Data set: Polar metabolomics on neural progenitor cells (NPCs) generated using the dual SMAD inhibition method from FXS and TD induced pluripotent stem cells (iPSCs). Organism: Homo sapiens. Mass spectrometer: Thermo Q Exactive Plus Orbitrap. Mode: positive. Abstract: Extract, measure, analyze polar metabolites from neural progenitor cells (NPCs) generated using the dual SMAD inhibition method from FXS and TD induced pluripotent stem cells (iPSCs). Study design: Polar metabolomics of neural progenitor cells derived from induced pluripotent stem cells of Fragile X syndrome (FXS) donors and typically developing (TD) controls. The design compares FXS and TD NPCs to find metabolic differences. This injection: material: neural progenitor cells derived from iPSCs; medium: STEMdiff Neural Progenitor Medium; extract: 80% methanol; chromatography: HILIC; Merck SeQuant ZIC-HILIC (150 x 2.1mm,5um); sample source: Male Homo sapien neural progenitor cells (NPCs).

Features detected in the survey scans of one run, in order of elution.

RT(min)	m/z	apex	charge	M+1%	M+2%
6.05	244.093	2.0e5	-	-	-
6.05	266.074	9.8e4	-	-	-
6.05	126.092	5.6e4	-	-	-
6.05	194.103	5.0e4	-	-	-
6.05	133.076	5.0e4	-	-	-
6.05	93.041	4.8e4	-	-	-
6.05	141.077	4.8e4	-	-	-
6.05	225.196	4.7e4	-	-	-
6.05	708.511	3.9e4	-	-	-
6.07	514.751	7.2e4	-	-	-
6.07	167.118	4.6e4	-	-	-
6.07	168.113	4.3e4	-	-	-
6.07	116.127	4.1e4	-	-	-
6.07	124.044	3.8e4	-	-	-
6.09	339.264	1.9e5	-	-	-
6.09	100.040	1.6e5	-	-	-
6.09	76.040	7.9e4	-	-	-
6.09	150.103	7.7e4	-	-	-
6.09	192.102	5.1e4	-	-	-
6.09	209.154	4.8e4	-	-	-
6.09	113.091	3.8e4	-	-	-
6.09	171.138	3.4e4	-	-	-
6.12	157.061	3.9e5	-	-	-
6.12	144.927	1.5e5	-	-	-
6.12	214.253	6.8e4	-	-	-
6.12	135.081	5.0e4	-	-	-
6.12	153.066	5.0e4	-	-	-
6.12	143.040	4.7e4	-	-	-
6.12	108.045	4.2e4	-	-	-
6.14	108.081	3.9e4	-	-	-
6.14	200.237	3.4e4	-	-	-
6.16	407.269	2.7e5	-	-	-
6.16	220.133	1.5e5	-	-	-
6.16	196.044	7.8e4	-	-	-
6.16	154.975	7.3e4	-	-	-
6.16	96.056	6.0e4	-	-	-
6.16	154.086	5.9e4	-	-	-
6.16	436.342	5.2e4	-	-	-
6.16	186.944	4.4e4	-	-	-
6.19	146.027	1.9e5	-	-	-
6.19	216.030	1.9e5	-	-	-
6.19	141.051	1.3e5	-	-	-
6.19	108.056	9.6e4	-	-	-
6.19	240.142	7.1e4	-	-	-
6.19	118.069	6.8e4	-	-	-
6.19	154.990	5.0e4	-	-	-
6.19	165.091	4.3e4	-	-	-
6.19	177.077	4.2e4	-	-	-
6.19	159.149	4.0e4	-	-	-
6.21	152.057	5.8e5	-	-	-
6.21	128.954	5.5e5	-	-	-
6.21	125.038	1.2e5	-	-	-
6.21	174.039	1.2e5	-	-	-
6.21	122.007	7.3e4	-	-	-
6.21	120.973	5.8e4	-	-	-
6.21	396.916	5.8e4	-	-	-
6.21	168.066	5.5e4	-	-	-
6.24	187.108	5.2e5	1	8	-
6.24	282.120	4.3e5	1	14	-
6.24	195.052	1.1e5	-	-	-
6.24	238.012	6.8e4	-	-	-
6.24	150.077	6.1e4	-	-	-
6.26	302.123	2.5e5	-	-	-
6.28	204.087	4.5e5	1	10	-
6.28	261.110	6.0e4	-	-	-
6.28	188.093	5.7e4	-	-	-
6.28	137.107	5.2e4	-	-	-
6.28	211.133	5.1e4	-	-	-
6.28	196.980	4.8e4	-	-	-
6.28	282.083	4.7e4	-	-	-
6.28	167.118	4.4e4	-	-	-
6.28	107.071	4.4e4	-	-	-
6.28	218.114	4.3e4	-	-	-
6.28	199.108	3.8e4	-	-	-
6.31	115.087	2.3e5	-	-	-
6.31	391.284	1.4e5	-	-	-
6.31	238.074	7.7e4	-	-	-
6.31	203.139	6.7e4	-	-	-
6.31	560.471	6.5e4	-	-	-
6.33	144.982	6.2e5	-	-	-
6.33	95.061	5.5e5	-	-	-
6.33	85.077	2.5e5	-	-	-
6.33	172.112	2.1e5	-	-	-
6.33	245.136	1.9e5	-	-	-
6.33	169.134	1.8e5	-	-	-
6.33	189.114	1.3e5	-	-	-
6.33	149.074	1.2e5	-	-	-
6.33	139.087	1.1e5	-	-	-
6.33	137.071	1.1e5	-	-	-
6.33	289.162	9.3e4	-	-	-
6.33	268.212	8.8e4	-	-	-
6.33	362.211	7.1e4	-	-	-
6.33	212.106	6.9e4	-	-	-
6.33	448.290	6.7e4	-	-	-
6.33	167.082	6.6e4	-	-	-
6.33	185.129	6.3e4	-	-	-
6.33	120.102	6.0e4	-	-	-
6.33	114.111	6.0e4	-	-	-
6.33	151.087	5.7e4	-	-	-
6.33	267.173	5.2e4	-	-	-
